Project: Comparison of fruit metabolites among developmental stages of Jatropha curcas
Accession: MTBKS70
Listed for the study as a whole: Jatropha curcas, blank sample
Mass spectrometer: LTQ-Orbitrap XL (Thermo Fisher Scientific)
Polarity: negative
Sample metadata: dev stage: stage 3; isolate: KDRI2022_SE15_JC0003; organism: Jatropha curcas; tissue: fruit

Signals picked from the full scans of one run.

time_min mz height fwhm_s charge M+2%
9.38 572.064 1.1e5 25 - -
9.38 255.071 7.2e4 23 - -
9.41 128.959 1.6e5 26 - -
9.41 963.499 8.8e4 28 - -
9.41 268.961 8.7e4 118 - -
9.41 577.061 7.0e4 19 - -
9.41 1135.655 6.8e4 30 1 -
9.44 225.057 2.1e5 31 - -
9.47 659.393 5.4e5 35 1 -
9.47 215.032 4.1e5 30 - -
9.47 438.096 1.1e5 30 - -
9.47 1450.793 9.4e4 19 - -
9.50 399.024 7.5e5 31 - -
9.50 401.021 5.0e5 28 - -
9.50 440.927 4.7e5 31 - -
9.50 438.930 4.2e5 26 - -
9.50 1178.427 3.8e5 31 1 21
9.50 442.924 2.3e5 28 1 20
9.50 384.078 2.0e5 31 - -
9.50 217.029 1.2e5 31 - -
9.50 833.356 1.1e5 28 1 -
9.50 242.051 9.4e4 16 - -
9.50 386.075 8.2e4 25 - -
9.50 411.097 7.2e4 21 - -
9.53 471.134 5.1e5 9 1 -
9.53 1145.683 5.0e5 33 1 -
9.53 962.496 1.6e5 33 - -
9.53 774.237 1.1e5 7 - -
9.53 1051.284 1.0e5 25 1 -
9.53 510.154 9.3e4 23 - -
9.56 605.192 3.1e5 9 1 -
9.56 350.097 2.1e5 31 - -
9.56 721.202 1.7e5 7 - -
9.56 1049.287 1.4e5 33 - -
9.56 1320.650 1.2e5 23 1 -
9.56 179.052 8.2e4 12 - -
9.59 337.077 5.3e5 9 - -
9.59 346.055 4.5e5 7 - -
9.62 171.030 3.1e5 7 - -
9.62 135.030 2.8e5 9 - -
9.62 381.103 2.3e5 7 - -
9.62 429.124 1.8e5 5 - -
9.62 251.077 9.9e4 5 - -
9.65 133.050 7.1e5 7 - -
9.65 854.126 6.1e5 5 1 -
9.65 915.244 2.7e5 7 - -
9.65 538.081 7.6e4 9 - -
9.68 191.024 1.9e5 7 - -
9.68 191.014 1.3e5 10 - -
9.70 421.001 6.4e5 10 1 -
9.70 147.030 2.5e5 19 - -
9.70 523.093 2.5e5 8 1 -
9.70 288.986 2.2e5 10 - -
9.73 129.019 7.4e5 14 - -
9.73 405.028 5.6e5 10 1 -
9.73 805.414 4.2e5 12 1 -
9.73 173.009 2.8e5 10 - -
9.73 613.027 2.4e5 8 - -
9.73 407.004 2.2e5 10 - -
9.73 435.957 1.9e5 10 1 -
9.73 191.023 1.8e5 10 - -
9.73 597.054 1.7e5 7 1 -
9.73 191.012 1.5e5 8 - -
9.73 627.983 1.5e5 7 - -
9.73 191.025 1.4e5 10 - -
9.73 599.030 1.2e5 7 - -
9.73 191.011 1.2e5 7 - -
9.73 628.991 1.0e5 7 - -
9.73 234.983 8.0e4 19 - -
9.73 913.229 6.8e4 7 - -
9.73 154.998 6.6e4 17 - -
9.76 533.134 7.8e4 12 - -
9.82 135.030 8.7e4 30 - -
9.85 225.069 1.0e5 37 - -
9.87 387.113 1.9e5 69 1 -
9.90 235.045 8.1e4 11 - -
9.90 426.021 7.6e4 41 - -
9.96 160.061 3.4e5 16 - -
9.96 159.030 3.2e5 18 - -
9.99 386.075 1.0e5 108 - -
9.99 339.092 8.3e4 14 - -
9.99 309.022 6.6e4 46 - -
10.02 257.175 8.6e4 58 - -
10.05 254.114 1.0e5 9 - -
10.05 1180.433 9.4e4 72 - -
10.08 403.018 7.4e4 72 - -
10.11 438.096 1.2e5 81 - -
10.11 444.089 7.5e4 78 - -
10.11 444.921 7.2e4 42 - -
10.11 283.103 7.0e4 18 - -
10.14 331.066 5.5e5 14 1 -
10.14 266.964 5.4e5 291 - -
10.14 401.021 4.6e5 162 - -
10.14 217.029 1.7e5 69 - -
10.14 308.098 1.5e5 14 - -
10.14 680.175 9.6e4 11 - -
10.17 128.959 1.3e5 72 - -
10.17 225.055 1.2e5 30 - -
10.17 254.938 7.5e4 41 - -
10.17 174.956 7.3e4 28 - -
10.20 133.050 2.1e5 25 - -
10.23 215.032 5.3e5 108 - -
10.23 242.051 2.2e5 44 - -
10.23 225.067 9.7e4 46 - -
10.23 269.051 9.6e4 35 - -
10.26 225.065 1.7e5 37 - -
10.26 432.062 7.8e4 69 - -
10.32 877.330 1.4e5 164 1 -
10.32 963.499 1.1e5 76 - -
10.32 699.205 1.0e5 55 - -
10.32 577.085 7.0e4 19 - -
10.32 330.119 6.8e4 11 - -
10.35 399.024 7.6e5 162 - -
10.35 416.089 1.0e5 71 - -
10.37 204.087 2.6e5 12 - -
10.37 1450.793 1.1e5 25 1 -
10.37 350.109 7.1e4 25 - -
10.40 438.930 4.8e5 164 - -
10.40 384.078 2.6e5 109 - -
10.40 225.056 1.5e5 23 - -
10.40 172.061 8.7e4 14 - -
10.40 179.060 7.5e4 23 - -
10.43 440.927 6.6e5 160 - -
10.43 659.393 6.3e5 166 1 12
10.43 221.962 3.0e5 167 - -
10.43 350.097 2.4e5 162 1 -
10.43 400.028 1.3e5 67 - -
10.43 1320.650 1.2e5 162 - -
10.43 1050.290 7.4e4 101 - -
10.46 222.956 5.8e5 169 - -
10.46 128.035 4.8e5 14 - -
10.46 1178.427 4.1e5 164 1 -
10.46 529.167 3.0e5 72 - -
10.46 1448.787 2.5e5 160 - -
10.46 304.112 2.2e5 162 - -
10.46 225.057 2.1e5 19 - -
10.46 164.950 1.6e5 167 - -
10.46 179.052 9.8e4 28 - -
10.46 265.970 8.2e4 114 - -
10.46 218.958 7.0e4 16 - -
10.49 876.327 3.6e5 164 - -
10.49 202.072 9.0e4 39 - -
10.52 308.098 1.8e5 11 - -
10.52 199.062 8.8e4 81 - -
10.52 477.143 8.4e4 16 - -
10.52 402.025 7.6e4 67 - -
10.58 962.496 1.9e5 162 - -
10.58 572.064 1.3e5 124 - -
10.61 173.009 3.2e5 14 - -
10.67 577.303 7.3e4 11 - -
10.70 389.072 7.4e4 14 - -
10.73 113.024 7.0e5 79 - -
10.76 1449.790 1.6e5 160 - -
10.79 225.057 1.9e5 18 - -
10.79 1147.690 1.7e5 164 - -
10.82 169.025 9.0e4 11 - -
10.82 172.061 7.6e4 18 - -
10.82 396.103 7.3e4 93 - -
10.93 441.931 1.1e5 72 - -
10.96 1051.283 1.3e5 79 - -
10.96 577.313 6.6e4 39 - -
10.99 208.063 1.2e5 160 - -
11.02 209.055 9.2e4 146 - -
11.02 244.065 9.0e4 25 - -
11.05 395.110 2.4e5 164 - -
11.08 173.009 3.4e5 14 - -
11.08 129.019 1.9e5 48 - -
11.17 179.059 1.3e5 18 - -
11.17 322.122 1.2e5 166 - -
11.20 225.057 1.7e5 23 - -
11.20 1135.655 9.1e4 97 - -
11.23 835.352 7.4e4 90 - -
11.23 350.109 7.3e4 51 - -
11.26 834.359 7.0e4 94 - -
11.29 112.985 1.5e5 118 - -
11.34 1145.683 6.2e5 164 - -
11.34 571.070 1.9e5 164 - -
11.34 1322.647 8.6e4 39 1 -
11.34 439.934 8.6e4 28 - -
11.37 442.924 3.1e5 160 - -
11.40 219.965 4.6e5 167 - -
11.40 204.087 1.3e5 9 - -
11.40 411.097 1.0e5 81 - -
11.40 576.997 8.5e4 12 - -
11.40 385.081 6.7e4 28 - -
11.43 326.012 1.7e5 11 - -
11.43 1049.287 1.6e5 164 - -
11.43 161.960 1.2e5 30 - -
11.49 130.051 6.7e4 30 - -
11.52 187.024 2.2e5 28 - -
11.52 221.030 1.8e5 12 - -
11.55 189.040 1.2e5 34 - -
11.58 262.056 7.0e4 7 - -
11.61 110.025 1.4e5 9 - -
11.61 341.029 9.2e4 14 - -
11.61 199.058 8.3e4 25 - -
11.64 306.057 4.1e5 11 - -
11.64 200.056 2.1e5 7 - -
11.64 188.056 1.9e5 11 - -
11.64 111.020 1.9e5 7 - -
